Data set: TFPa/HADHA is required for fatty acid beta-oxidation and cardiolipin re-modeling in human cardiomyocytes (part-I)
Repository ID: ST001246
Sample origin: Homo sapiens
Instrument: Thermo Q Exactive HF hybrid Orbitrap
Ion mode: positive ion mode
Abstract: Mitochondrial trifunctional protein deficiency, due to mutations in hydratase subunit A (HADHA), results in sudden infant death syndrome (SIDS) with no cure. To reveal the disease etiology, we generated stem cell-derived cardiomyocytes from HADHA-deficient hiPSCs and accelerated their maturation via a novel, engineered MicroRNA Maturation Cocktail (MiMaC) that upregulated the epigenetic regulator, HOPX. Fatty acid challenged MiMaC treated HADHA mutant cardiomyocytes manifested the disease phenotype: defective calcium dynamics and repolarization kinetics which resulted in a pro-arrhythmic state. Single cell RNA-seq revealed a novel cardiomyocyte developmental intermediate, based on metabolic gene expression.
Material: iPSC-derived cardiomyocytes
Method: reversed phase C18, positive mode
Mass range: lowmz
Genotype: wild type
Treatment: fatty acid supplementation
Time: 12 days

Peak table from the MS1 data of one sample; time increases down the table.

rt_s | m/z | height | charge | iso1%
233 | 809.4673 | 2.3e5 | 1 | 52
233 | 872.6382 | 1.8e5 | - | -
234 | 214.0801 | 9.2e5 | - | -
234 | 753.5057 | 5.8e5 | 1 | 38
234 | 816.5753 | 5.0e5 | 1 | 62
234 | 776.5798 | 4.6e5 | 1 | 51
234 | 447.3830 | 3.0e5 | - | -
234 | 774.5651 | 2.1e5 | 1 | 46
234 | 642.2101 | 6.9e5 | 1 | 55
234 | 352.2482 | 4.8e5 | - | -
235 | 150.0266 | 1.6e6 | - | -
235 | 453.4421 | 2.6e5 | - | -
235 | 1169.7131 | 2.6e5 | 1 | 55
236 | 131.1623 | 1.7e6 | - | -
236 | 559.5200 | 3.0e5 | 1 | 43
236 | 712.5276 | 1.8e5 | - | -
236 | 636.4965 | 2.2e6 | 1 | 41
236 | 258.0975 | 2.5e5 | - | -
236 | 283.2744 | 2.0e5 | - | -
237 | 517.4722 | 2.7e5 | 1 | 31
237 | 129.1022 | 5.4e5 | - | -
237 | 130.1613 | 2.9e5 | - | -
237 | 361.2734 | 2.0e5 | - | -
238 | 433.3310 | 5.7e5 | 1 | 32
238 | 496.3996 | 3.4e5 | 1 | 35
238 | 214.0704 | 2.0e5 | - | -
238 | 752.5216 | 1.8e5 | - | -
238 | 366.3729 | 2.3e6 | 1 | 25
238 | 455.3131 | 2.7e5 | 1 | 44
239 | 480.4055 | 5.3e5 | 1 | 35
239 | 463.3780 | 5.2e5 | - | -
239 | 550.4827 | 3.9e5 | - | -
239 | 453.4775 | 2.4e5 | - | -
239 | 900.5592 | 1.9e5 | - | -
239 | 485.3597 | 1.9e5 | - | -
239 | 508.4364 | 1.8e5 | - | -
239 | 226.9512 | 2.5e5 | - | -
239 | 242.1205 | 2.5e5 | - | -
239 | 905.5149 | 2.1e5 | - | -
240 | 216.9227 | 2.8e5 | - | -
240 | 158.1539 | 1.9e5 | - | -
241 | 545.5041 | 1.3e6 | 1 | 40
241 | 662.5122 | 3.1e5 | 1 | 43
241 | 843.5137 | 3.0e5 | 1 | 42
241 | 279.1770 | 1.9e5 | - | -
241 | 814.5592 | 1.1e6 | 1 | 48
241 | 819.5146 | 6.9e5 | 1 | 40
241 | 363.2892 | 5.4e5 | 1 | 28
241 | 797.5326 | 3.6e5 | 1 | 33
241 | 841.4966 | 3.6e5 | 1 | 61
241 | 592.4334 | 2.8e5 | 1 | 44
241 | 437.4097 | 2.3e5 | 1 | 17
242 | 838.5590 | 4.0e5 | 1 | 69
242 | 533.5043 | 1.8e5 | - | -
242 | 366.2638 | 2.3e6 | - | -
242 | 778.5383 | 2.8e5 | 1 | 46
242 | 700.5719 | 2.4e5 | 1 | 50
243 | 1153.7202 | 1.3e6 | 1 | 66
243 | 1175.7020 | 8.6e5 | 1 | 64
243 | 132.1382 | 5.0e5 | - | -
243 | 547.5199 | 4.3e5 | - | -
243 | 1197.6828 | 2.7e5 | 1 | 61
243 | 483.4408 | 2.5e5 | 1 | 34
243 | 354.3730 | 1.9e5 | - | -
243 | 131.1623 | 1.8e6 | - | -
243 | 712.5279 | 1.1e6 | 1 | 41
243 | 697.5253 | 3.3e5 | 1 | 40
244 | 675.5438 | 1.8e6 | 1 | 46
244 | 214.0738 | 3.0e5 | - | -
244 | 505.4224 | 1.8e5 | - | -
244 | 214.1087 | 1.8e5 | - | -
245 | 594.4491 | 3.1e5 | 1 | 30
245 | 793.4992 | 2.1e5 | 1 | 51
245 | 579.2926 | 1.7e5 | - | -
245 | 788.5440 | 2.9e5 | 1 | 49
246 | 776.2321 | 9.2e5 | 1 | 74
246 | 864.5746 | 3.4e5 | 1 | 50
246 | 728.5230 | 3.0e5 | 1 | 62
246 | 869.5294 | 2.1e5 | 1 | 53
246 | 531.4886 | 3.8e5 | 1 | 33
246 | 382.3232 | 2.0e5 | - | -
247 | 211.1935 | 4.0e5 | - | -
247 | 225.2092 | 2.8e5 | - | -
247 | 817.6112 | 2.0e5 | 3 | 77
247 | 214.0333 | 1.8e5 | - | -
247 | 214.1017 | 8.0e5 | - | -
247 | 323.1965 | 3.0e5 | - | -
248 | 769.4989 | 9.1e5 | 1 | 39
248 | 804.5536 | 7.6e5 | 1 | 45
248 | 791.4808 | 3.7e5 | 1 | 42
248 | 363.2895 | 1.7e5 | - | -
249 | 723.5414 | 1.2e6 | 1 | 52
249 | 281.1649 | 5.6e5 | - | -
249 | 367.2672 | 5.5e5 | - | -
249 | 435.3597 | 4.3e5 | 1 | 28
249 | 545.5036 | 4.3e5 | 1 | 38
249 | 522.4645 | 2.2e5 | - | -
249 | 867.5127 | 2.1e5 | - | -
249 | 841.4976 | 5.1e5 | 1 | 64
249 | 700.4886 | 2.1e5 | - | -
249 | 214.0706 | 1.9e5 | - | -
250 | 819.5144 | 1.7e6 | 1 | 45
250 | 764.5435 | 1.6e6 | 1 | 36
250 | 313.2735 | 1.0e6 | 1 | 25
250 | 747.5168 | 8.0e5 | 1 | 56
250 | 389.3050 | 6.9e5 | 1 | 33
250 | 340.3573 | 5.6e5 | - | -
250 | 845.5304 | 4.6e5 | 1 | 61
250 | 538.3680 | 4.4e5 | 1 | 42
250 | 561.5352 | 4.3e5 | - | -
250 | 311.2580 | 2.3e5 | - | -
250 | 797.5325 | 1.9e6 | 1 | 49
250 | 840.5745 | 1.4e6 | 1 | 52
250 | 907.3282 | 4.9e5 | 1 | 68
250 | 823.5481 | 4.1e5 | 1 | 70
250 | 779.5206 | 4.0e5 | - | -
250 | 719.5698 | 2.8e5 | - | -
250 | 366.3728 | 2.7e5 | - | -
250 | 198.1766 | 2.5e5 | - | -
250 | 836.9575 | 2.0e5 | - | -
250 | 463.3783 | 1.8e5 | - | -
251 | 788.5432 | 2.8e5 | 1 | 62
251 | 985.5117 | 8.9e5 | 1 | 36
251 | 217.3460 | 8.4e5 | 2 | 15
251 | 949.3120 | 2.3e5 | - | -
251 | 221.8531 | 2.1e5 | - | -
252 | 217.3392 | 1.3e6 | 2 | 18
252 | 217.5899 | 7.5e5 | - | -
252 | 221.5956 | 6.5e5 | - | -
252 | 217.5968 | 4.8e5 | - | -
252 | 778.5376 | 4.7e5 | - | -
252 | 221.6025 | 3.9e5 | - | -
252 | 221.8464 | 3.5e5 | - | -
252 | 387.2895 | 3.0e5 | - | -
252 | 912.4143 | 2.1e5 | - | -
252 | 942.4615 | 1.5e6 | 1 | 58
252 | 457.3885 | 9.8e5 | 1 | 31
252 | 928.4375 | 6.6e5 | 1 | 65
252 | 927.4256 | 6.3e5 | - | -
252 | 502.4460 | 5.9e5 | - | -
252 | 557.1850 | 4.4e5 | - | -
252 | 239.1150 | 2.1e5 | - | -
252 | 599.2310 | 2.1e5 | - | -
252 | 984.5082 | 1.3e6 | - | -
252 | 935.7513 | 6.1e5 | 1 | 82
252 | 1054.4216 | 2.6e5 | 1 | 63
252 | 999.5270 | 2.0e5 | - | -
253 | 755.5190 | 1.6e6 | 1 | 47
253 | 860.6379 | 2.0e5 | - | -
253 | 544.4931 | 1.8e5 | - | -
253 | 559.5196 | 1.3e6 | 1 | 45
253 | 495.3444 | 1.8e5 | - | -
253 | 503.4496 | 1.8e5 | - | -
254 | 817.4959 | 1.0e6 | 1 | 42
254 | 448.3905 | 4.5e5 | 1 | 29
255 | 469.3650 | 8.7e5 | 1 | 38
255 | 427.3778 | 4.7e5 | 1 | 42
255 | 818.5904 | 4.4e5 | 1 | 41
255 | 492.4403 | 3.5e5 | 1 | 36
255 | 723.5403 | 2.0e5 | - | -
255 | 317.1148 | 1.9e5 | - | -
255 | 279.1770 | 1.8e5 | - | -
255 | 444.4044 | 4.3e5 | 1 | 26
255 | 561.5348 | 2.8e5 | 1 | 40
255 | 383.3308 | 2.5e5 | - | -
256 | 677.5590 | 4.7e5 | 1 | 46
256 | 854.5703 | 4.1e5 | 1 | 49
256 | 479.3923 | 4.0e5 | 1 | 27
256 | 748.5485 | 3.2e5 | 1 | 43
256 | 875.6523 | 2.7e5 | - | -
256 | 549.4879 | 1.8e5 | - | -
256 | 188.0547 | 4.5e5 | - | -
256 | 738.5649 | 4.5e5 | 1 | 38
256 | 734.5703 | 4.0e5 | 1 | 59
256 | 167.0338 | 2.8e5 | - | -
256 | 798.5694 | 2.1e5 | - | -
256 | 363.2892 | 1.9e5 | - | -
256 | 313.2736 | 1.9e5 | - | -
257 | 447.3831 | 5.1e5 | - | -
257 | 903.4975 | 7.7e5 | 1 | 53
257 | 188.6310 | 3.1e5 | - | -
257 | 814.5956 | 2.9e5 | 1 | 38
257 | 121.0284 | 2.2e5 | - | -
257 | 897.4816 | 2.1e5 | 1 | 50
257 | 188.6363 | 2.0e5 | - | -
257 | 726.5043 | 1.9e5 | 1 | 29
258 | 776.5196 | 1.2e6 | 1 | 47
258 | 135.0837 | 4.8e5 | - | -
258 | 393.2900 | 2.6e5 | - | -
258 | 489.4412 | 1.9e5 | - | -
258 | 365.3050 | 1.9e5 | - | -
258 | 661.4987 | 1.8e5 | - | -
258 | 187.0615 | 6.8e5 | - | -
258 | 200.0737 | 5.3e5 | - | -
258 | 180.1594 | 4.1e5 | - | -
258 | 214.0706 | 1.9e5 | - | -
259 | 414.2695 | 2.2e5 | - | -
259 | 156.1131 | 1.2e6 | - | -
259 | 447.3467 | 5.3e5 | 1 | 42
259 | 187.0575 | 4.5e5 | 1 | 11
